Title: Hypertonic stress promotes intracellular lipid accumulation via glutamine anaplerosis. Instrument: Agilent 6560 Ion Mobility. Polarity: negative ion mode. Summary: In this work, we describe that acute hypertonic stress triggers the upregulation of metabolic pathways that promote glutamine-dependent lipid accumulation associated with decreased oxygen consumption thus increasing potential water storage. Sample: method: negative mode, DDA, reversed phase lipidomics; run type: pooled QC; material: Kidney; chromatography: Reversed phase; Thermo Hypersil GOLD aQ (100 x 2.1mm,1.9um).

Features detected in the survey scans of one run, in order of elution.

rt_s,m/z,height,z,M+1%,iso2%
786,687.499,4.3e3,-,-,-
787,1681.157,7.3e3,1,93,53
787,1458.088,6.5e3,1,81,-
787,883.595,4.5e3,-,-,-
787,896.564,3.8e3,-,-,-
788,1671.140,1.0e4,1,105,64
788,1579.115,9.2e3,1,106,-
788,1640.153,8.2e3,-,-,-
788,1603.115,7.5e3,1,104,-
788,1649.088,4.0e3,1,77,67
789,1562.076,3.8e3,1,132,-
789,621.582,9.5e3,1,43,-
789,1587.092,5.3e3,1,117,99
790,1418.087,5.0e3,-,-,-
791,1637.100,8.2e3,1,99,-
791,1590.108,3.4e3,1,76,-
791,915.647,3.6e3,-,-,-
792,832.573,9.2e3,1,49,-
793,835.591,8.2e3,-,-,-
793,1697.156,6.9e3,1,119,-
793,754.541,9.7e3,1,39,-
793,1436.862,8.1e3,1,82,42
794,906.621,8.8e3,1,61,-
794,858.591,6.6e3,-,-,-
794,922.579,5.8e3,1,56,-
794,859.583,4.5e3,1,82,-
794,679.623,4.0e3,-,-,-
794,852.607,3.6e3,-,-,-
795,824.573,7.3e3,-,-,-
795,1533.156,6.2e3,-,-,-
795,1664.176,3.8e3,1,90,77
796,1576.145,9.7e3,1,81,51
796,1647.141,8.4e3,1,102,-
796,1588.152,5.9e3,1,89,-
796,799.552,4.4e3,-,-,-
796,1602.157,4.1e3,1,99,-
796,846.550,3.7e3,-,-,-
796,834.582,3.6e3,-,-,-
796,1641.183,8.8e3,1,60,-
796,834.528,5.9e3,-,-,-
797,1535.105,9.5e3,1,79,-
797,796.551,4.2e3,-,-,-
798,1514.123,3.7e3,-,-,-
799,886.608,5.5e3,-,-,-
799,185.119,4.8e3,-,-,-
799,185.367,4.5e3,-,-,-
800,194.583,8.0e3,-,-,-
800,194.836,7.1e3,2,39,-
800,195.088,4.9e3,-,-,-
800,194.331,4.5e3,-,-,-
801,201.414,6.1e3,-,-,-
801,201.669,4.4e3,-,-,-
801,690.508,4.1e3,1,47,-
801,200.904,3.4e3,-,-,-
802,201.159,6.0e3,-,-,-
803,179.238,4.4e3,-,-,-
803,1450.086,4.1e3,1,92,52
804,179.482,4.4e3,-,-,-
804,1581.105,3.8e3,1,102,72
804,179.727,3.6e3,-,-,-
805,654.531,8.8e3,1,41,-
805,1434.061,8.4e3,1,88,47
805,165.040,7.1e3,-,-,-
805,185.614,4.2e3,-,-,-
805,207.815,3.4e3,-,-,-
805,1560.136,7.5e3,1,152,-
805,313.078,4.6e3,-,-,-
805,185.863,4.1e3,-,-,-
805,1492.077,3.4e3,1,115,-
806,784.511,3.7e3,1,45,-
807,664.513,9.3e3,1,51,-
807,1601.190,4.7e3,-,-,-
807,1473.125,3.9e3,1,85,-
807,1487.100,7.2e3,1,61,21
807,1675.170,7.1e3,1,98,47
807,712.529,5.6e3,-,-,-
807,1519.098,4.6e3,-,-,-
808,760.558,9.8e3,-,-,-
808,813.548,7.8e3,-,-,-
808,1494.091,6.3e3,-,-,-
808,827.622,5.2e3,1,47,-
809,1238.040,3.8e3,1,86,-
810,601.541,3.4e3,-,-,-
811,1314.089,6.3e3,1,90,54
811,111.697,3.3e3,-,-,-
811,106.476,3.4e3,-,-,-
812,1390.125,6.6e3,1,88,-
813,1102.048,3.8e3,1,84,44
814,1252.053,3.4e3,1,79,-
815,1320.079,1.1e4,-,-,-
815,832.739,6.6e3,1,53,-
815,624.521,6.5e3,-,-,-
815,1416.137,6.4e3,1,85,54
815,1392.136,6.8e3,1,72,50
815,1364.102,6.3e3,1,92,-
815,882.755,3.3e3,-,-,-
816,1344.085,8.8e3,1,84,46
816,1468.079,4.0e3,1,129,-
816,1450.074,3.4e3,-,-,-
817,772.552,7.5e3,1,49,-
817,1441.107,4.7e3,1,90,58
817,1485.110,6.0e3,-,-,-
817,1515.086,5.9e3,-,-,-
818,868.611,4.0e3,-,-,-
819,746.535,1.0e4,-,-,-
819,1675.172,5.5e3,1,116,69
819,736.551,4.4e3,1,53,-
819,957.567,3.3e3,1,54,-
820,1321.084,9.0e3,1,50,28
820,826.568,5.0e3,-,-,-
820,1679.132,4.4e3,1,119,56
820,1643.187,5.7e3,-,-,-
821,1550.160,7.4e3,-,-,-
821,1578.104,7.3e3,1,105,-
821,821.566,3.3e3,1,58,-
822,1567.120,6.8e3,1,78,-
822,781.576,4.7e3,1,51,-
822,853.640,4.7e3,-,-,-
823,712.529,9.3e3,1,48,-
823,1555.144,6.2e3,1,87,-
823,1642.185,5.4e3,-,-,-
823,1572.166,6.9e3,1,85,-
823,1478.095,6.2e3,1,85,-
823,1495.110,5.8e3,-,-,-
824,1531.128,5.6e3,-,-,-
824,1588.174,5.0e3,-,-,-
824,1641.133,4.2e3,-,-,-
824,800.575,3.9e3,-,-,-
824,1570.143,3.3e3,1,94,-
824,1554.142,6.1e3,-,-,-
824,1582.147,3.7e3,1,85,-
824,800.568,3.4e3,-,-,-
825,529.463,7.7e3,1,43,-
825,1580.132,4.6e3,-,-,-
826,1584.158,8.8e3,1,83,-
826,666.510,7.1e3,-,-,-
826,773.574,5.7e3,-,-,-
826,1652.214,5.1e3,1,96,52
826,837.549,3.5e3,-,-,-
826,1600.172,1.0e4,1,108,-
826,1626.200,8.8e3,1,90,57
826,1611.196,4.5e3,-,-,-
827,924.595,5.0e3,1,67,-
827,1581.154,4.0e3,-,-,-
828,877.584,7.3e3,1,69,24
828,908.603,5.3e3,-,-,-
828,823.566,4.8e3,1,56,-
828,837.605,3.3e3,-,-,-
829,707.656,6.2e3,1,52,-
829,674.512,1.1e4,1,53,-
829,1434.100,4.0e3,1,58,-
829,906.619,3.8e3,1,50,-
830,826.591,7.4e3,-,-,-
830,1191.773,3.9e3,1,63,-
831,1480.110,1.0e4,1,95,-
831,1433.097,6.2e3,-,-,-
831,1165.756,6.1e3,1,82,-
832,1458.112,4.8e3,1,77,-
832,852.612,3.9e3,-,-,-
833,1255.070,4.8e3,-,-,-
833,1516.103,9.3e3,1,83,55
833,903.598,6.5e3,1,66,-
833,1502.142,5.9e3,-,-,-
833,1280.081,5.3e3,-,-,-
833,862.561,3.4e3,-,-,-
836,892.642,6.4e3,1,58,26
836,1457.108,5.7e3,-,-,-
836,1610.200,4.6e3,-,-,-
836,1612.211,3.8e3,-,-,-
836,1558.162,1.0e4,1,95,-
836,564.536,6.1e3,-,-,-
836,836.544,5.5e3,-,-,-
836,1493.095,5.0e3,-,-,-
837,854.626,7.3e3,1,65,-
837,1406.087,6.8e3,1,77,-
837,1420.105,9.3e3,1,84,-
837,1519.114,3.9e3,-,-,-
837,704.662,3.6e3,-,-,-
838,1432.095,8.5e3,-,-,-
838,662.572,4.6e3,1,56,-
838,705.671,3.4e3,1,40,-
839,1586.202,7.5e3,1,93,-
839,627.531,4.0e3,1,58,-
840,1489.133,7.8e3,-,-,-
840,1517.142,4.6e3,-,-,-
841,1500.541,4.9e3,-,-,-
841,1281.084,4.4e3,-,-,-
842,1488.538,8.0e3,1,46,-
842,1551.176,6.0e3,-,-,-
842,313.078,1.1e4,1,27,22
842,1488.037,9.6e3,1,69,-
842,165.040,9.2e3,-,-,-
842,1629.219,4.2e3,-,-,-
843,1342.119,3.9e3,1,89,54
843,1474.526,3.5e3,2,149,-
844,1501.045,7.5e3,2,94,-
844,1605.194,4.6e3,-,-,-
844,732.579,3.6e3,-,-,-
845,865.587,5.1e3,-,-,-
846,1482.132,6.9e3,1,66,-
